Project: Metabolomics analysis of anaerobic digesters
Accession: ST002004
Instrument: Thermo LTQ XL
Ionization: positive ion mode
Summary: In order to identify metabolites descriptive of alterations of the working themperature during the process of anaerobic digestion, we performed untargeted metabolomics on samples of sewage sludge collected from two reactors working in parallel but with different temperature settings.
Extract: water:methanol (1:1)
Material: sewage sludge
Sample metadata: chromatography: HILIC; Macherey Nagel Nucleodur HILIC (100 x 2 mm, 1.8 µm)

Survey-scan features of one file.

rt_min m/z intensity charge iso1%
1.83 482.404 1.8e4 - -
1.83 304.299 1.7e4 - -
1.83 232.044 1.6e4 - -
1.83 332.331 1.2e4 - -
1.83 252.105 1.0e4 - -
1.83 287.029 9.5e3 - -
1.85 254.160 3.9e4 - -
1.86 59.060 3.8e5 - -
1.86 56.049 9.4e3 - -
1.88 266.124 5.1e4 - -
1.88 502.373 3.5e4 1 33
1.88 336.053 3.3e4 - -
1.88 306.264 1.8e4 - -
1.88 230.046 1.4e4 - -
1.88 165.109 1.1e4 - -
1.89 709.073 8.7e4 - -
1.89 274.267 1.0e4 - -
1.91 285.047 5.4e4 - -
1.91 124.086 1.5e4 - -
1.91 194.070 9.0e3 - -
1.91 234.041 8.4e3 - -
1.92 340.047 5.5e4 - -
1.92 287.114 1.0e4 - -
1.92 81.044 9.7e3 - -
1.94 136.061 1.1e5 - -
1.94 276.281 1.2e4 - -
1.94 252.114 9.3e3 - -
1.94 660.050 8.0e3 - -
1.97 227.175 3.6e4 - -
1.98 261.131 3.7e4 - -
1.98 130.159 1.2e4 - -
1.98 95.060 8.2e3 - -
2.01 547.402 9.3e3 - -
2.01 168.068 8.3e3 - -
2.03 136.061 1.8e5 - -
2.03 305.157 1.7e4 - -
2.03 274.278 1.3e4 - -
2.03 82.052 8.7e3 - -
2.04 259.115 1.2e4 - -
2.04 124.087 1.0e4 - -
2.06 252.102 2.7e4 - -
2.06 546.399 2.1e4 - -
2.09 137.045 2.8e5 - -
2.10 79.989 3.9e5 - -
2.10 64.015 2.6e5 - -
2.10 59.060 2.6e5 - -
2.10 60.044 2.5e5 - -
2.10 287.116 3.4e4 - -
2.10 81.988 2.0e4 - -
2.10 80.948 1.1e4 - -
2.12 214.016 8.7e3 - -
2.15 252.103 4.6e4 - -
2.16 219.122 2.6e4 - -
2.18 252.116 4.0e4 - -
2.19 268.097 9.7e3 - -
2.21 128.071 1.1e4 - -
2.22 287.116 3.8e4 - -
2.22 526.430 1.1e4 - -
2.22 181.027 8.7e3 - -
2.24 252.095 1.7e4 - -
2.24 111.066 1.2e4 - -
2.24 272.170 1.1e4 - -
2.24 274.280 1.0e4 - -
2.26 452.395 8.6e3 - -
2.27 252.104 6.3e4 - -
2.27 252.129 1.0e4 - -
2.29 128.070 1.8e4 - -
2.30 252.097 2.2e4 - -
2.30 254.116 1.6e4 - -
2.32 88.075 1.2e5 - -
2.32 244.191 1.1e4 - -
2.32 252.166 9.8e3 - -
2.33 79.989 4.2e5 - -
2.33 145.097 7.9e4 - -
2.35 60.044 2.7e5 - -
2.35 300.201 9.0e4 1 14
2.36 88.075 1.4e5 - -
2.36 118.086 1.3e4 - -
2.38 253.106 6.8e4 - -
2.38 537.215 1.4e4 - -
2.38 112.895 1.2e4 - -
2.41 252.120 2.1e4 - -
2.41 388.147 1.5e4 - -
2.41 252.088 1.1e4 - -
2.42 254.113 1.9e4 - -
2.42 268.112 8.3e3 - -
2.45 252.122 1.8e4 - -
2.45 252.128 1.4e4 - -
2.45 114.091 1.1e4 - -
2.45 252.167 8.0e3 - -
2.47 252.104 6.0e4 - -
2.47 252.115 5.6e4 1 12
2.47 268.096 1.9e4 - -
2.47 96.921 1.4e4 - -
2.47 252.090 1.3e4 - -
2.47 252.129 1.0e4 - -
2.47 105.042 9.6e3 - -
2.47 325.072 8.7e3 - -
2.48 268.110 1.6e4 - -
2.48 231.170 1.3e4 - -
2.50 60.044 2.9e5 - -
2.50 59.060 2.6e5 - -
2.50 321.131 1.1e4 - -
2.51 268.099 2.1e4 - -
2.51 459.351 8.4e3 - -
2.53 388.148 1.7e4 - -
2.56 88.075 1.5e5 1 2
2.56 148.096 3.8e4 - -
2.56 165.113 1.2e4 - -
2.58 59.060 2.6e5 - -
2.58 252.116 3.1e4 - -
2.61 64.015 2.3e5 - -
2.61 269.101 1.7e4 - -
2.61 118.086 1.3e4 - -
2.62 60.044 2.7e5 - -
2.62 252.105 3.2e4 - -
2.64 269.107 1.3e5 - -
2.64 268.100 2.1e4 - -
2.65 553.209 1.1e4 - -
2.67 64.015 2.2e5 - -
2.67 123.092 2.1e4 - -
2.67 154.072 8.9e3 - -
2.67 224.114 8.4e3 - -
2.68 137.043 3.2e4 - -
2.70 60.044 2.6e5 - -
2.70 152.959 8.4e3 - -
2.71 273.084 1.8e4 - -
2.73 59.060 2.8e5 - -
2.73 287.117 5.3e4 - -
2.74 164.110 1.6e5 - -
2.74 175.001 3.6e4 - -
2.74 105.042 8.7e3 - -
2.76 64.015 3.3e5 - -
2.76 96.921 1.7e4 - -
2.76 159.027 9.4e3 - -
2.77 88.075 2.0e5 1 2
2.77 138.042 2.2e4 - -
2.77 274.267 1.2e4 - -
2.77 270.108 8.0e3 - -
2.77 80.948 8.0e3 - -
2.79 272.100 2.5e4 - -
2.79 231.170 1.5e4 - -
2.79 326.067 8.0e3 - -
2.80 60.044 2.8e5 1 1
2.82 137.065 2.2e4 - -
2.82 118.086 1.5e4 - -
2.83 136.064 1.3e4 - -
2.85 246.206 1.2e4 - -
2.85 274.279 8.9e3 - -
2.88 157.993 1.1e4 - -
2.88 459.351 8.9e3 - -
2.90 138.049 9.8e4 - -
2.90 114.091 1.3e4 - -
2.90 112.895 9.2e3 - -
2.91 137.043 3.6e4 - -
2.91 81.988 2.6e4 - -
2.91 111.066 2.1e4 - -
2.91 286.120 9.1e3 - -
2.94 64.015 2.9e5 - -
2.94 88.075 1.8e5 - -
2.94 327.201 1.2e4 - -
2.96 59.060 2.6e5 - -
2.96 290.269 4.1e4 - -
2.97 164.110 1.6e5 - -
2.97 272.197 8.1e3 - -
2.97 286.105 8.1e3 - -
3.00 399.261 9.1e3 - -
3.03 118.086 1.2e4 - -
3.03 286.107 9.7e3 - -
3.03 279.159 8.2e3 - -
3.05 166.974 8.0e3 - -
3.07 59.060 2.5e5 - -
3.07 286.120 8.0e3 - -
3.08 64.015 3.3e5 - -
3.08 60.044 3.1e5 - -
3.08 217.154 1.1e4 - -
3.10 291.049 4.0e4 - -
3.11 88.075 2.1e5 - -
3.11 253.093 9.5e4 1 14
3.11 311.146 1.5e4 1 21
3.11 356.041 1.0e4 - -
3.13 164.110 1.3e5 - -
3.14 137.042 2.2e4 - -
3.16 64.015 2.9e5 - -
3.16 59.060 2.7e5 1 2
3.16 69.044 6.3e4 - -
3.16 96.922 8.7e3 - -
3.16 275.075 8.7e3 - -
3.17 111.066 3.1e4 - -
3.17 124.087 1.1e4 - -
3.19 142.016 3.3e4 - -
3.19 399.260 1.9e4 - -
3.19 239.149 8.4e3 - -
3.19 358.040 8.3e3 - -
3.23 164.110 1.5e5 - -
3.23 274.267 9.9e3 - -
3.23 105.042 8.4e3 - -
3.25 64.015 3.9e5 1 2
3.25 60.044 3.4e5 1 1
3.25 59.060 2.9e5 - -
